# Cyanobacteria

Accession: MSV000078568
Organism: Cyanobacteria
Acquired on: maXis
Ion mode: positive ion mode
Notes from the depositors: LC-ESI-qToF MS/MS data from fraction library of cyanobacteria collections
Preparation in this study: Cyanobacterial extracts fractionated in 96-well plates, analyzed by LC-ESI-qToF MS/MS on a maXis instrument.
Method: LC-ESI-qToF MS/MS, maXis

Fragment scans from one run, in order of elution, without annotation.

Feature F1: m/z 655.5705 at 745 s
idx|Ion m/z|I
1|155.065|34
2|158.963|35
3|214.153|34
4|226.956|77
5|326.117|37
6|371.233|37
7|373.318|100
8|374.311|77
9|385.233|36
10|420.316|37
11|529.484|39
12|613.528|56
13|620.411|42
14|652.532|42

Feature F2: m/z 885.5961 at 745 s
idx|Ion m/z|I
1|194.047|57
2|226.952|100
3|430.913|65
4|451.348|57
5|494.582|86
6|550.587|55
7|551.181|72
8|607.269|59
9|769.657|57
10|812.465|58
11|838.822|57
12|872.142|59
13|882.551|77
14|883.770|57

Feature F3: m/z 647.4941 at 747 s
idx|Ion m/z|I
1|142.938|28
2|226.952|17
3|294.945|11
4|362.931|12
5|379.919|11
6|430.921|17
7|442.953|12
8|478.338|12
9|604.460|11
10|628.303|14
11|644.442|22
12|644.558|12
13|645.380|15
14|645.450|100

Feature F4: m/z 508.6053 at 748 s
idx|Ion m/z|I
1|213.103|34
2|248.217|34
3|256.262|32
4|270.318|38
5|270.976|40
6|300.999|37
7|371.159|100
8|382.190|42
9|437.240|62
10|460.281|34
11|475.291|46
12|480.512|35
13|492.231|41
14|506.338|35

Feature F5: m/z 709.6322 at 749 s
idx|Ion m/z|I
1|216.929|40
2|371.172|45
3|467.813|47
4|495.260|94
5|498.933|46
6|551.333|66
7|552.332|100
8|643.399|62
9|643.436|43
10|645.444|50
11|664.465|71
12|707.430|58
13|707.490|84
14|707.575|56

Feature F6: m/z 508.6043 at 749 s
idx|Ion m/z|I
1|140.077|100
2|197.109|59
3|198.013|55
4|216.199|76
5|226.950|59
6|249.161|59
7|283.109|55
8|284.333|55
9|285.307|57
10|439.153|92
11|470.343|58
12|493.405|58
13|505.324|55
14|506.461|92

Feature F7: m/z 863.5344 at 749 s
idx|Ion m/z|I
1|226.945|51
2|332.053|34
3|411.875|43
4|583.247|100
5|602.053|38
6|609.271|35
7|641.492|40
8|656.317|43
9|725.504|54
10|820.393|35
11|859.555|47
12|859.621|56
13|860.537|41
14|861.561|85

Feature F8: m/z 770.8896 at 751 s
idx|Ion m/z|I
1|158.973|16
2|226.963|100
3|286.202|13
4|358.083|11
5|362.941|24
6|430.936|48
7|467.289|11
8|498.925|49
9|566.922|30
10|592.035|15
11|634.902|21
12|637.439|14
13|702.912|16
14|767.653|13

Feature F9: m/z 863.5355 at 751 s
idx|Ion m/z|I
1|226.959|37
2|252.983|12
3|329.059|15
4|356.995|13
5|362.944|16
6|437.208|11
7|450.478|11
8|503.360|12
9|583.285|40
10|584.285|21
11|607.277|15
12|859.430|11
13|861.356|17
14|863.533|100
